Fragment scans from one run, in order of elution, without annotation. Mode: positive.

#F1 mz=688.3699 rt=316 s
{"productMz": [354.1212, 355.1240, 356.1372, 357.1415, 441.2205, 554.3057, 667.3888, 688.3701], "abundance": [10, 2, 4, 1, 1, 1, 1, 100]}

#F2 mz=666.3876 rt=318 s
{"productMz": [304.1447, 332.1399, 333.1431, 440.2180], "abundance": [10, 100, 15, 6]}

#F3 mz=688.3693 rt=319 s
{"productMz": [332.1450, 354.1218, 355.1251, 356.1368, 357.1394, 429.0869, 440.2153, 441.2233, 500.2375, 504.3237, 553.3026, 554.3031, 642.3934, 643.3967, 652.4073, 667.3847, 670.4146, 671.4192, 686.4117, 688.3691], "abundance": [1, 16, 4, 6, 2, 1, 1, 1, 1, 1, 1, 1, 2, 1, 1, 1, 1, 1, 1, 100]}

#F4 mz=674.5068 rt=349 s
{"productMz": [291.2164, 292.2191, 309.2310, 349.2584, 350.2628, 365.1055, 368.9726, 407.3000, 497.1469, 508.2369, 554.2728, 573.3088, 589.3069, 590.2901, 590.3116, 630.4272, 652.4064, 653.4089, 654.4177, 655.4218, 655.8068, 657.4802, 658.4841, 672.1640, 672.3738, 672.4356, 674.5065], "abundance": [61, 11, 11, 16, 14, 9, 7, 18, 8, 8, 13, 13, 12, 8, 12, 10, 40, 14, 9, 8, 8, 35, 25, 10, 100, 8, 25]}

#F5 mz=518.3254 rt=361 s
{"productMz": [258.1106, 335.2586, 500.3137, 501.3169, 515.2635, 516.2665, 518.3248], "abundance": [4, 4, 26, 9, 53, 16, 100]}

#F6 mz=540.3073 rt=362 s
{"productMz": [481.2334, 482.2361, 540.3069], "abundance": [100, 19, 13]}

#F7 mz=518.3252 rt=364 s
{"productMz": [258.1098, 335.2588, 500.3142, 501.3183, 515.2634, 516.2673, 516.3882, 518.3248], "abundance": [5, 7, 28, 10, 37, 11, 3, 100]}

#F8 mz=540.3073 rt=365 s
{"productMz": [481.2327, 482.2364, 540.3056], "abundance": [100, 19, 16]}

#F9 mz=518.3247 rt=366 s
{"productMz": [258.1105, 335.2576, 441.2404, 457.2336, 498.3771, 500.3137, 501.3169, 515.2630, 516.2673, 516.3074, 516.3884, 518.3249], "abundance": [5, 7, 3, 9, 4, 31, 11, 51, 13, 2, 6, 100]}

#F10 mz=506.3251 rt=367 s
{"productMz": [258.1109, 290.1599, 299.2579, 319.1894, 323.2578, 324.2647, 332.2089, 333.1250, 334.1290, 335.2587, 336.2631, 346.2154, 392.1992, 393.2017, 412.0042, 429.2401, 436.1904, 442.2799, 445.2321, 446.2362, 488.3142, 489.0083, 489.3134, 495.3574, 496.3679, 504.3038, 504.3357, 506.3250], "abundance": [5, 14, 15, 4, 11, 8, 5, 7, 6, 9, 5, 8, 32, 5, 5, 5, 14, 16, 34, 5, 31, 5, 12, 4, 4, 8, 8, 100]}

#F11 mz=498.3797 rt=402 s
{"productMz": [236.1495, 313.2741, 339.2896, 437.2035, 438.2065, 457.2314, 459.2482, 478.3297, 480.3687, 481.3715, 482.3740, 496.3402, 498.3796], "abundance": [1, 1, 2, 4, 1, 1, 2, 2, 17, 6, 1, 7, 100]}

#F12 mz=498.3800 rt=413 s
{"productMz": [313.2741, 459.2487, 478.3297, 479.3326, 480.3690, 481.3718, 496.3408, 498.3800], "abundance": [2, 7, 8, 1, 14, 5, 31, 100]}

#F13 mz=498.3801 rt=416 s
{"productMz": [258.1097, 313.2738, 459.2484, 478.3297, 479.3328, 480.3691, 481.3728, 496.3409, 498.3801], "abundance": [2, 3, 8, 12, 3, 14, 5, 44, 100]}

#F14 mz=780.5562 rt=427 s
{"productMz": [485.2650, 497.2902, 502.3276, 518.3270, 519.3279, 520.3387, 521.3403, 522.3573, 544.3386, 545.3400, 597.4865, 598.4896, 599.5037, 641.2677, 695.5237, 719.4617, 762.4920, 763.4963, 776.5229, 778.5374, 780.5551], "abundance": [2, 1, 1, 1, 1, 2, 1, 1, 8, 2, 1, 1, 1, 1, 1, 1, 1, 1, 1, 1, 100]}

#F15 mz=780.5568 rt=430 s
{"productMz": [485.2629, 486.2643, 502.3281, 518.3243, 520.3390, 521.3430, 544.3372, 545.3412, 597.4871, 599.5013, 695.5221, 717.4095, 719.4598, 762.4911, 763.4946, 776.5231, 777.5261, 778.5336, 780.5556], "abundance": [2, 1, 1, 1, 2, 1, 4, 2, 1, 1, 1, 1, 1, 2, 1, 1, 1, 1, 100]}

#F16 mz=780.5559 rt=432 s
{"productMz": [485.2639, 502.3268, 512.2710, 518.3232, 520.3391, 521.3427, 544.3386, 545.3447, 597.4865, 695.5250, 719.4590, 762.4941, 776.5159, 778.5346, 780.5554], "abundance": [1, 1, 1, 1, 1, 1, 3, 1, 1, 1, 1, 1, 1, 1, 100]}

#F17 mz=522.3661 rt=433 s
{"productMz": [258.1108, 313.2746, 337.2740, 338.2776, 339.2892, 415.2228, 417.2984, 419.3132, 420.3168, 433.2330, 433.2928, 434.2360, 434.2947, 435.3082, 436.3114, 437.3139, 459.2473, 504.3454, 505.3485, 520.2648, 520.3403], "abundance": [7, 10, 22, 6, 10, 10, 4, 20, 8, 40, 23, 7, 8, 100, 27, 4, 11, 54, 15, 9, 17]}

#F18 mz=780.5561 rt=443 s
{"productMz": [256.7096, 502.3287, 520.3405, 521.3444, 595.4693, 597.4864, 643.2864, 695.5205, 719.4600, 776.5164, 777.5231, 778.5362, 780.5556], "abundance": [1, 1, 2, 1, 1, 1, 1, 1, 1, 1, 1, 1, 100]}

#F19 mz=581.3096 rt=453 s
{"productMz": [265.2539, 299.0539, 317.0626, 325.2142, 339.2894, 340.2934, 353.2682, 419.2593, 427.3065, 447.1136, 467.3126, 497.2874, 522.3752, 526.2878, 563.3010, 577.3363, 578.3376], "abundance": [15, 5, 13, 7, 100, 25, 4, 4, 10, 11, 16, 9, 5, 4, 4, 11, 8]}

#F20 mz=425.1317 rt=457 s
{"productMz": [257.0524, 305.0904, 307.1049, 333.0840, 334.0874, 335.0986, 351.0948, 352.0973, 397.1002, 398.1034, 425.1314], "abundance": [8, 2, 1, 33, 6, 2, 11, 2, 30, 4, 100]}

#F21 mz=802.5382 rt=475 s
{"productMz": [597.4871, 599.5027, 619.4702, 620.4734, 621.4852, 622.4888, 743.4639, 744.4656, 745.4786, 746.4819, 747.4872, 802.5380], "abundance": [2, 2, 19, 5, 14, 4, 37, 13, 33, 10, 2, 100]}

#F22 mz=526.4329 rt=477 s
{"productMz": [258.1102, 327.2010, 337.2747, 339.2894, 340.2928, 341.3037, 435.3079, 500.3958, 506.3602, 507.3630, 522.3556, 524.3713], "abundance": [5, 6, 5, 38, 8, 7, 7, 5, 32, 6, 4, 100]}

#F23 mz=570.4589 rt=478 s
{"productMz": [257.2491, 258.2520, 271.2677, 289.1630, 301.2748, 306.1556, 313.2744, 327.2036, 327.2883, 339.2888, 340.2946, 371.2274, 372.2325, 373.2306, 378.2659, 399.1789, 463.2177, 464.2185, 481.2303, 481.2862, 482.2357, 482.3848, 499.2812, 513.2952, 514.2977, 553.4331, 567.3142, 568.3618], "abundance": [6, 6, 5, 5, 20, 21, 8, 11, 8, 12, 7, 100, 13, 8, 7, 21, 27, 7, 37, 6, 6, 6, 7, 42, 11, 15, 7, 7]}

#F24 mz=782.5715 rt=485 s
{"productMz": [778.5360, 780.5557, 782.5715], "abundance": [3, 64, 100]}

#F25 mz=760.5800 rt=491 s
{"productMz": [257.2468, 258.2506, 265.1644, 301.2739, 302.2773, 309.1899, 353.2169, 389.3265, 575.5037, 576.5078, 609.4554, 623.5027, 627.4702, 667.4987, 669.5073, 670.5114, 671.5198, 673.5395, 721.4782, 722.4788, 743.5518, 744.4796, 744.5540, 745.4825, 756.5562, 757.5611, 758.5724, 760.5795], "abundance": [32, 7, 11, 71, 13, 6, 6, 6, 17, 7, 8, 17, 6, 17, 12, 8, 7, 6, 18, 10, 20, 15, 10, 7, 43, 33, 23, 100]}

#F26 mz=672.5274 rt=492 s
{"productMz": [257.2477, 258.2509, 265.1650, 267.1813, 301.2743, 302.2779, 309.1919, 310.1927, 325.2231, 345.3016, 353.2166, 389.3254, 411.2602, 433.3558, 521.4050, 531.2558, 533.4218, 539.4149, 540.4191, 579.4479, 580.4492, 655.4975, 656.5024, 672.5263], "abundance": [51, 14, 25, 7, 100, 22, 11, 6, 5, 9, 12, 6, 11, 5, 6, 4, 5, 8, 4, 27, 14, 26, 13, 79]}

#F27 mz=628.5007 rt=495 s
{"productMz": [257.2475, 258.2509, 265.1647, 301.2739, 302.2779, 309.1907, 345.2994, 367.2328, 477.3797, 495.3887, 535.4202, 536.4227, 611.4728, 612.4760, 628.5003], "abundance": [37, 13, 10, 100, 19, 13, 7, 7, 5, 5, 15, 5, 16, 8, 34]}

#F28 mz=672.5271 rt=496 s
{"productMz": [257.2481, 258.2516, 265.1647, 281.1977, 301.2740, 302.2762, 309.1916, 323.2040, 353.2168, 354.2200, 389.3243, 411.2582, 433.3539, 493.3845, 521.4041, 522.4062, 533.4221, 539.4166, 579.4471, 580.4503, 583.3544, 611.3248, 622.3890, 623.3903, 637.4439, 655.4998, 656.5034, 672.5262], "abundance": [53, 11, 28, 5, 100, 30, 14, 6, 8, 4, 6, 11, 6, 5, 6, 5, 5, 8, 24, 12, 7, 5, 14, 5, 4, 25, 18, 75]}

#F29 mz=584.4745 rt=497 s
{"productMz": [257.2480, 258.2512, 265.1642, 301.2741, 302.2774, 319.2841, 323.2055, 324.2101, 345.2987, 363.3104, 433.3521, 451.3617, 452.3687, 491.3947, 492.3973, 495.2448, 509.4058, 510.4087, 567.4464, 568.4517, 582.2758, 584.4736], "abundance": [66, 18, 23, 100, 21, 5, 17, 5, 13, 7, 8, 9, 5, 13, 7, 19, 5, 5, 29, 7, 4, 24]}

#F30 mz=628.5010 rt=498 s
{"productMz": [257.2477, 258.2527, 265.1650, 281.1941, 301.2740, 302.2780, 309.1900, 323.2047, 353.3067, 367.2326, 389.3251, 477.3789, 491.3710, 495.3880, 535.4196, 536.4216, 545.3431, 578.3656, 611.4735, 612.4763, 624.4456, 625.4523, 628.4988], "abundance": [33, 8, 11, 9, 100, 20, 12, 5, 4, 12, 7, 5, 6, 5, 13, 13, 7, 8, 15, 8, 8, 8, 30]}

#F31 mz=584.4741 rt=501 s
{"productMz": [257.2480, 258.2516, 265.1647, 301.2740, 302.2764, 303.2789, 323.2065, 324.2106, 327.2884, 345.2999, 353.3015, 363.3110, 451.3652, 473.3427, 477.2377, 491.3943, 492.3990, 495.2455, 496.2531, 497.2532, 510.4079, 534.3366, 567.4489, 568.4507, 581.3602, 582.2781, 584.4737], "abundance": [65, 13, 17, 100, 27, 6, 21, 7, 4, 10, 10, 6, 8, 4, 16, 16, 10, 48, 14, 4, 5, 5, 28, 5, 6, 7, 18]}

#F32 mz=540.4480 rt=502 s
{"productMz": [257.2473, 258.2527, 279.1804, 279.2664, 301.2739, 302.2776, 339.2885, 353.3054, 354.3080, 366.3001, 367.3053, 407.3364, 447.3709, 465.3788, 483.2494, 485.2625, 523.4238], "abundance": [23, 4, 11, 8, 100, 20, 6, 99, 25, 13, 4, 5, 8, 8, 6, 5, 9]}

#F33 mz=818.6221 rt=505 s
{"productMz": [257.2476, 258.2513, 265.1653, 301.2744, 302.2771, 309.1915, 345.2994, 353.2173, 397.2430, 433.3516, 499.3090, 521.4041, 609.4566, 627.4680, 628.4718, 667.4993, 668.5020, 688.4782, 735.4792, 759.4350, 760.4874, 761.4544, 782.5563, 783.5580, 800.5676, 801.5936, 802.5956, 818.6221], "abundance": [17, 4, 6, 37, 6, 7, 3, 6, 3, 2, 3, 3, 4, 4, 3, 10, 4, 3, 5, 2, 5, 4, 7, 3, 7, 10, 5, 100]}

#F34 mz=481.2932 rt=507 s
{"productMz": [355.2248, 356.2279, 479.3126, 481.2934], "abundance": [13, 3, 1, 100]}

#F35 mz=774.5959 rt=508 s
{"productMz": [257.2477, 258.2511, 265.1644, 267.1803, 301.2740, 302.2772, 309.1908, 345.2997, 353.2170, 389.3265, 397.2434, 455.2866, 477.3783, 565.4311, 583.4415, 595.4702, 623.4730, 624.4777, 719.4616, 720.4664, 757.5678, 758.5711, 770.5710, 771.5749, 774.5961], "abundance": [31, 7, 10, 3, 66, 17, 12, 5, 6, 3, 4, 4, 3, 6, 7, 7, 16, 6, 9, 3, 12, 7, 9, 7, 100]}

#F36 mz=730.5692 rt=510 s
{"productMz": [257.2478, 258.2513, 265.1646, 301.2741, 302.2777, 309.1907, 345.3000, 353.2166, 389.3272, 411.2594, 433.3536, 521.4052, 539.4156, 540.4197, 579.4473, 580.4510, 587.5040, 588.5071, 713.5416, 714.5453, 730.5687], "abundance": [43, 8, 17, 100, 17, 13, 10, 7, 4, 8, 5, 7, 7, 4, 26, 7, 10, 6, 14, 7, 91]}

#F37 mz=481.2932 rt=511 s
{"productMz": [355.2249, 356.2281, 479.3143, 481.2935], "abundance": [15, 3, 2, 100]}

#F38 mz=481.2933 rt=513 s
{"productMz": [355.2246, 356.2278, 479.3139, 481.2931], "abundance": [14, 3, 3, 100]}

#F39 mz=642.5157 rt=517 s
{"productMz": [257.2476, 258.2515, 265.1644, 266.1681, 301.2739, 302.2781, 323.2059, 345.3005, 346.3030, 433.3516, 451.3625, 491.3937, 492.3968, 625.4885, 626.4933, 642.5150], "abundance": [64, 13, 17, 4, 100, 20, 17, 10, 4, 6, 8, 18, 8, 12, 6, 27]}

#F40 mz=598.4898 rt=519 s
{"productMz": [257.2478, 279.1808, 301.2741, 302.2771, 447.3686, 581.4619, 582.4671, 598.4890], "abundance": [17, 10, 100, 21, 11, 6, 4, 6]}

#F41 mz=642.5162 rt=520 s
{"productMz": [257.2477, 258.2509, 265.1641, 266.1683, 279.1792, 301.2743, 302.2775, 323.2064, 324.2101, 345.3000, 363.3104, 407.3364, 451.3632, 491.3941, 492.3977, 625.4872, 626.4926, 642.5153], "abundance": [66, 17, 20, 6, 4, 100, 21, 20, 5, 13, 7, 5, 8, 23, 10, 19, 8, 30]}

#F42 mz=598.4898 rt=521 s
{"productMz": [257.2472, 279.1806, 301.2740, 302.2776, 447.3682, 581.4616, 598.4899], "abundance": [20, 12, 100, 21, 10, 9, 4]}

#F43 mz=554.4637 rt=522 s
{"productMz": [257.2478, 258.2511, 301.2738, 302.2767, 345.2994, 363.3099, 403.3423, 404.3458, 537.4356, 538.4405], "abundance": [100, 21, 51, 14, 13, 7, 30, 7, 17, 6]}

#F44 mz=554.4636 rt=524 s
{"productMz": [257.2477, 258.2511, 275.2574, 301.2738, 302.2769, 345.3014, 363.3102, 403.3413, 404.3461, 421.3524, 479.3932, 537.4351, 538.4391, 554.4643], "abundance": [100, 31, 5, 58, 19, 8, 10, 33, 12, 7, 4, 16, 5, 9]}

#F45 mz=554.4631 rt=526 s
{"productMz": [257.2475, 258.2514, 301.2740, 302.2772, 345.2993, 363.3106, 403.3420, 404.3447, 537.4355, 538.4399, 550.6264, 554.4651], "abundance": [100, 25, 45, 12, 9, 10, 25, 8, 14, 6, 6, 6]}

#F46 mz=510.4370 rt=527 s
{"productMz": [257.2478, 301.2739, 302.2767, 303.2789, 359.3156, 360.3183, 493.4090], "abundance": [9, 100, 27, 6, 29, 6, 6]}

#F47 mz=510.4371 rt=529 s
{"productMz": [257.2479, 301.2739, 302.2770, 359.3151, 360.3204, 493.4085], "abundance": [9, 100, 25, 25, 7, 8]}

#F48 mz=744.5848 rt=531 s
{"productMz": [257.2481, 258.2513, 265.1642, 301.2739, 302.2774, 309.1908, 367.2335, 477.3788, 535.4204, 536.4247, 599.5024, 600.5067, 601.5196, 602.5232, 603.5316, 604.5363, 657.5066, 727.5557, 744.5807], "abundance": [23, 5, 6, 64, 11, 7, 6, 5, 13, 5, 6, 5, 100, 48, 17, 5, 12, 5, 81]}

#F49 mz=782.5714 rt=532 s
{"productMz": [520.3398, 595.4704, 695.5225, 719.4626, 720.4666, 766.5630, 778.5364, 779.5404, 780.5552, 782.5717], "abundance": [1, 1, 1, 1, 1, 1, 2, 2, 16, 100]}

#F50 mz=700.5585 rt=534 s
{"productMz": [257.2476, 258.2512, 265.1647, 301.2738, 302.2771, 323.2058, 345.2996, 363.3094, 433.3520, 451.3625, 491.3942, 492.3975, 513.3536, 561.4873, 637.3477, 683.5305, 684.5346, 700.5575], "abundance": [66, 13, 22, 100, 20, 13, 15, 5, 8, 7, 29, 10, 5, 8, 5, 13, 5, 41]}

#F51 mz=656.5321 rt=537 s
{"productMz": [257.2478, 279.1800, 301.2740, 302.2774, 447.3687, 448.3716, 639.5035, 656.5303], "abundance": [13, 10, 100, 18, 15, 5, 5, 11]}

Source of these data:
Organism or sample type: Fungus (unidentified, possibly Aspergillus)
This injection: setting: brine lake
MassIVE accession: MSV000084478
